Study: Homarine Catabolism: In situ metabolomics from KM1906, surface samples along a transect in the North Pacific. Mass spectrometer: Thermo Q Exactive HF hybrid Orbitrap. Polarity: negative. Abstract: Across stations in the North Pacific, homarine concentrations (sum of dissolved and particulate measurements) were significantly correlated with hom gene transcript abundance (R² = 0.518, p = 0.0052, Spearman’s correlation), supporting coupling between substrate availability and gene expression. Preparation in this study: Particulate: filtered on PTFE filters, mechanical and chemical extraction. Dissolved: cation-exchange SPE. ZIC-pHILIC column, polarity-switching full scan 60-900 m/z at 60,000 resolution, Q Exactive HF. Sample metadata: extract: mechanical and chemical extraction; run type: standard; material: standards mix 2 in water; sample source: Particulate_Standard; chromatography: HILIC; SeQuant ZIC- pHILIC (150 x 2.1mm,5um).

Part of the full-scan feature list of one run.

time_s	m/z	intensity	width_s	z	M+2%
505	287.911	6.0e4	10	-	-
505	335.902	5.5e4	11	-	-
506	123.901	2.0e5	50	-	-
506	133.015	1.8e5	14	-	-
506	125.899	1.0e5	49	-	-
507	339.200	5.6e4	9	-	-
507	122.975	5.5e4	19	-	-
508	210.931	3.0e5	16	-	-
508	151.044	8.6e4	19	-	-
508	134.894	6.3e4	20	-	-
508	293.891	5.8e4	11	-	-
508	203.092	5.6e4	8	-	-
508	165.040	5.4e4	24	-	-
508	322.006	4.8e4	15	-	-
508	116.034	4.6e4	15	-	-
509	132.867	6.8e4	23	-	-
509	201.112	6.2e4	19	-	-
509	127.896	4.6e4	9	-	-
510	286.912	3.5e5	16	-	-
510	288.909	1.6e5	22	-	-
510	146.024	8.0e4	71	-	-
510	209.934	7.5e4	19	-	-
510	220.083	4.8e4	16	-	-
511	297.153	5.9e4	9	-	-
511	113.060	4.7e4	9	-	-
512	151.039	8.7e4	55	-	-
513	257.939	6.3e4	9	-	-
513	358.881	5.7e4	17	-	-
513	364.889	6.1e4	17	-	-
513	198.954	5.7e4	15	-	-
514	95.975	2.4e5	22	-	-
514	221.154	5.3e4	9	-	-
516	119.034	2.9e5	21	-	-
516	143.070	6.1e4	26	-	-
517	161.045	8.3e4	36	-	-
517	340.016	6.4e4	24	-	-
517	93.017	5.6e4	8	-	-
517	142.050	4.9e4	9	-	-
518	92.049	2.3e5	22	-	-
518	157.086	7.4e4	23	-	-
518	68.024	6.8e4	6	-	-
518	188.938	6.2e4	12	-	-
518	212.235	5.6e4	10	-	-
519	93.019	9.9e4	7	-	-
519	134.972	9.4e4	53	-	-
519	196.903	8.8e4	20	-	-
519	158.081	7.5e4	17	-	-
519	118.979	5.4e4	8	-	-
520	310.902	3.5e5	57	1	-
520	163.062	1.2e5	6	-	-
520	118.040	1.2e5	19	-	-
520	211.912	9.0e4	15	-	-
520	169.097	7.2e4	67	-	-
521	122.966	9.4e4	150	-	-
521	111.005	5.8e4	9	-	-
521	358.880	5.5e4	7	-	-
522	235.953	2.9e5	92	-	-
522	236.059	5.5e4	13	-	-
522	158.016	5.2e4	6	-	-
522	120.056	1.7e5	6	-	-
522	131.035	9.5e4	18	-	-
522	168.049	8.8e4	41	-	-
522	206.163	7.4e4	18	-	-
522	227.057	5.5e4	19	-	-
522	103.998	4.7e4	8	-	-
523	143.034	4.6e4	10	-	-
524	292.891	2.7e5	67	-	-
524	212.876	1.6e5	11	-	-
524	211.277	1.5e5	29	-	-
524	350.860	7.6e4	9	-	-
524	136.936	5.3e4	29	-	-
525	194.939	2.3e5	40	-	-
525	283.630	6.2e4	31	-	-
526	134.035	1.2e5	7	-	-
526	110.035	8.7e4	11	-	-
526	137.035	6.8e4	15	-	-
526	339.904	5.2e4	4	-	-
526	156.954	4.9e4	6	-	-
527	111.019	6.5e4	14	-	-
528	252.085	1.1e5	15	-	-
528	154.086	6.7e4	14	-	-
528	141.055	5.1e4	5	-	-
528	217.072	4.9e4	6	-	-
530	143.107	2.6e5	79	-	-
530	117.055	1.5e5	17	-	-
530	99.044	6.9e4	21	-	-
530	125.034	5.4e4	9	-	-
531	142.086	3.9e5	14	-	-
531	187.116	8.7e4	11	-	-
531	312.899	5.5e4	13	-	-
531	114.547	2.1e5	9	-	-
531	78.966	1.9e5	187	-	-
531	329.979	8.9e4	15	-	-
531	407.110	7.7e4	5	-	-
531	162.959	7.5e4	71	-	-
532	61.001	3.2e5	32	-	-
532	406.960	1.2e5	18	-	-
532	163.061	8.8e4	7	-	-
532	328.983	7.3e4	24	-	-
533	175.999	3.7e5	17	-	-
